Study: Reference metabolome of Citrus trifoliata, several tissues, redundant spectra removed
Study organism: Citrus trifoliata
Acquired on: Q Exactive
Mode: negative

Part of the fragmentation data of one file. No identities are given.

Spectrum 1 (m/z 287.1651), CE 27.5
     peak_mz    Abundance
=========================
     287.165          100
     149.023           21
     196.037           15
     121.028            9
     164.047            7
     203.071            2
     150.027            1
     197.040            1

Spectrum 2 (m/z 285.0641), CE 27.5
     peak_mz    Abundance
=========================
     270.041          100
     242.045           39
     285.065           20
     241.038           15
     255.017           13
     198.055           13
     271.045            8
     268.025            8
     200.035            4
     227.022            4
     224.035            3
     197.048            2
     243.050            2
     214.051            2
     240.029            2

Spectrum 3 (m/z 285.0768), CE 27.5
     peak_mz    Abundance
=========================
     285.077          100
     164.011           20
     196.001           14
     136.016           11
     107.013           10
     108.021            9
     151.003            9
     243.066            7
     270.039            7
      65.002            5
      83.013            5
      63.023            4
     255.017            3
     175.076            3
     271.048            2
     165.018            2
     201.055            2
     119.049            1
     123.007            1
     256.024            1
     217.086            1
     267.050            1
      80.025            1
     186.031            1
     199.076            1
     215.071            1
     226.063            1
     241.087            1
     177.018            1
     200.047            1
     159.044            1
     169.013            1
     198.068            1
     187.039            1
     227.036            1
     228.043            1

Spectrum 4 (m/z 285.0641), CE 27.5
     peak_mz    Abundance
=========================
     270.041          100
     255.017           50
     285.064           39
     227.022           16
     271.044            9
     199.027            5
     256.022            4

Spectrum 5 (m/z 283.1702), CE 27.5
     peak_mz    Abundance
=========================
     107.049          100
     163.112           98
     283.170           84
     164.115            4
     108.052            3
     241.144            2

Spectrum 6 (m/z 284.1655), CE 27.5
     peak_mz    Abundance
=========================
     184.112          100
     129.057           24
      69.033           14
     161.047           11
     185.116            5
     284.165            4
      87.044            3
     210.128            2

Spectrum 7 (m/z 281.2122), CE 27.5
     peak_mz    Abundance
=========================
     281.212          100
     195.138           21
     263.201           20
      59.013            8
      99.080            3
     264.205            2
      71.012            2
     196.142            1
     179.143            1
      83.049            1
     101.023            1
     208.112            1
      57.033            1
     177.127            1
      85.028            1
      87.044            1
      70.030            1
     147.807            1
     150.069            1

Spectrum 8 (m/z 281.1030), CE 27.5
     peak_mz    Abundance
=========================
      71.013          100
     113.023           79
     119.049           63
      85.028           56
      59.012           22
      73.028           21
      95.013           17
     101.023           16
     281.103           16
      99.007            9
      83.013            9
      89.023            7
      57.033            7
     161.045            5
     137.060            5
      72.992            4
      55.017            4
      87.008            3
     120.052            2

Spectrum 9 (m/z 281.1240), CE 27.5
     peak_mz    Abundance
=========================
      59.012          100
      71.013            8
     101.023            5
     221.102            5
      93.033            3

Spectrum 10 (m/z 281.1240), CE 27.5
     peak_mz    Abundance
=========================
      71.012          100
      59.012           97
     101.023           88
      89.023           84
     281.124           79
     161.045           59
     113.023           54
     119.034           36
      85.028           30
      73.028           27
     119.070           13
     150.041           12
      99.007           11
     143.034           11
     159.029           10
     179.055            9
      83.012            8
      95.013            6
      87.007            6
      72.992            5
     133.015            4
     149.045            4
      55.017            4
     131.034            4
      57.033            3
     125.023            3
      87.044            2
     237.088            2
     243.063            2
     102.026            2

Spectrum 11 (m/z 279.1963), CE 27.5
     peak_mz    Abundance
=========================
     279.196          100
      99.080           21
     171.102            8
     261.186            8
      59.013            5
     235.170            3
      57.033            3
     125.096            3
     167.107            2
     179.107            2
     195.139            2
     107.086            2
     235.207            2
     177.127            1
      83.049            1
     123.080            1
      71.012            1
     101.023            1
     109.064            1
     262.189            1
      96.959            1
      97.065            1
     149.096            1
     163.039            1
      85.116            1
     207.820            1

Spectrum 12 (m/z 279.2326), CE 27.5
     peak_mz    Abundance
=========================
     279.233          100

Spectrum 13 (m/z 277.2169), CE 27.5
     peak_mz    Abundance
=========================
     277.217          100
      59.012            2
     259.206            1
      71.012            1

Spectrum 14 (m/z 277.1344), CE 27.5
     peak_mz    Abundance
=========================
     134.060          100
     277.135           25
     135.064            4

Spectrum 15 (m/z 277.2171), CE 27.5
     peak_mz    Abundance
=========================
     277.217          100
      59.012            3
     233.227            1
      71.012            1
     275.202            1

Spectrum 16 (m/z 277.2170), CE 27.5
     peak_mz    Abundance
=========================
     277.217          100
      69.442            3
      59.012            1

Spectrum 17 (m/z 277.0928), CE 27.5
     peak_mz    Abundance
=========================
      71.013          100
     101.023           61
      85.028           53
     115.039           51
     113.023           46
      59.012           40
      73.028           34
     161.045           29
     277.093           18
      83.013           17
      99.007           15
      89.023           10
      95.013            9
     159.028            9
     233.103            9
      57.033            8
     119.034            5
      71.049            5
      55.017            5
     143.034            4
      72.992            4
      97.029            3
      75.007            2
     125.023            2
      69.033            2
      58.005            2
     128.035            2

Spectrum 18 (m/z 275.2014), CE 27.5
     peak_mz    Abundance
=========================
     275.201          100
     231.211            8
      59.013            7
     177.164            2
      71.012            1
      83.049            1
     257.190            1

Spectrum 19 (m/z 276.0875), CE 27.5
     peak_mz    Abundance
=========================
     108.020          100
     163.027           36
     178.050            7
      95.013            6
     136.015            5
     118.029            4
     109.023            3
     276.087            3
     146.024            3
     164.030            2

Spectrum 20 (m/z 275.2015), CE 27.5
     peak_mz    Abundance
=========================
     275.201          100
     231.211            8
      59.012            7
     260.068            2
     177.163            2
      71.012            2
      81.999            2
      74.875            1

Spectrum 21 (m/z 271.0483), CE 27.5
     peak_mz    Abundance
=========================
     256.025          100
     271.048           97
     228.029           27
     156.044           20
     184.040           12
     255.029           12
     257.029            8
     200.034            7
     242.045            4
     227.035            4
     254.045            3
     158.024            3
     212.034            2

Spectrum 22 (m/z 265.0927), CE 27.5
     peak_mz    Abundance
=========================
     265.093          100
      59.012           25
     103.039           22
      85.028           13
      71.012           12
      89.023           12
     101.023            8
     113.023            6
     119.034            5
      57.033            2
     135.047            1
      95.013            1
     179.056            1
      69.918            1
      69.914            1
      87.008            1
     161.044            1
      58.005            1
      72.992            1
     145.049            1
      83.012            1
     223.064            1

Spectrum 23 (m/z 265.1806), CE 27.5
     peak_mz    Abundance
=========================
     265.181          100
     167.107           45
     247.170           14
      59.012           12
     195.102           11
      71.012            4
     203.179            3
     101.023            3
     149.096            3
      85.028            3
     151.112            2
      96.959            2
     103.039            2
     228.099            2
     168.110            2
      69.033            2
      78.958            2
     247.134            2
      83.049            2
     113.023            2
     177.091            2
      89.023            1
      57.033            1
     135.044            1
     163.075            1
     248.172            1
      97.065            1
     121.102            1
     167.889            1
     106.041            1
     111.081            1
     177.126            1

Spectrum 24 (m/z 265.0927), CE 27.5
     peak_mz    Abundance
=========================
     265.093          100
      59.012           79
     103.039           52
      85.028           39
      71.013           38
      89.023           36
     101.023           24
     113.023           15
     119.034           10
      57.033            4
      58.005            3
      72.992            2
      83.013            2
      95.013            2
      87.007            2

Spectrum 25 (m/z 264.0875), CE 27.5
     peak_mz    Abundance
=========================
     146.045          100
     102.055           69
     128.034           58
     264.087           15
     135.044            3
      59.012            2
     147.048            2

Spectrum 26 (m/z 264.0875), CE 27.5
     peak_mz    Abundance
=========================
     146.045          100
     102.055           57
     128.034           51
     264.087           19
     135.044            5
      59.012            3
     147.048            2

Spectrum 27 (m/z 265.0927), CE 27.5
     peak_mz    Abundance
=========================
     265.093          100
      59.012           36
     103.039           34
      85.028           22
      71.012           21
      89.023           21
     101.023           14
     113.023            8
     119.034            8
      57.033            3
      72.992            2
      95.012            2
      58.005            2
     145.049            1
      83.012            1
     179.055            1
      87.008            1
      73.028            1

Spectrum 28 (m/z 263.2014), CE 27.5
     peak_mz    Abundance
=========================
     263.201          100
     175.040            1
      59.012            1
     219.211            1
     261.184            1
      71.013            1
     245.190            1

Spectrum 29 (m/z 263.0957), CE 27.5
     peak_mz    Abundance
=========================
     133.068          100
      59.012           20
     221.085           17
     203.074            6
     263.094            5
      87.007            5
      58.995            4
      87.026            3
     134.071            2

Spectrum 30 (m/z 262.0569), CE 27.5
     peak_mz    Abundance
=========================
      96.044          100
     142.013           78
      85.028           74
     262.057           31
     144.869           28
     128.891           25
     158.045           17
     129.018           16
      70.028           12
     172.024           12
      87.044            9
      76.085            8
     115.038            8
     102.063            7
     111.044            7
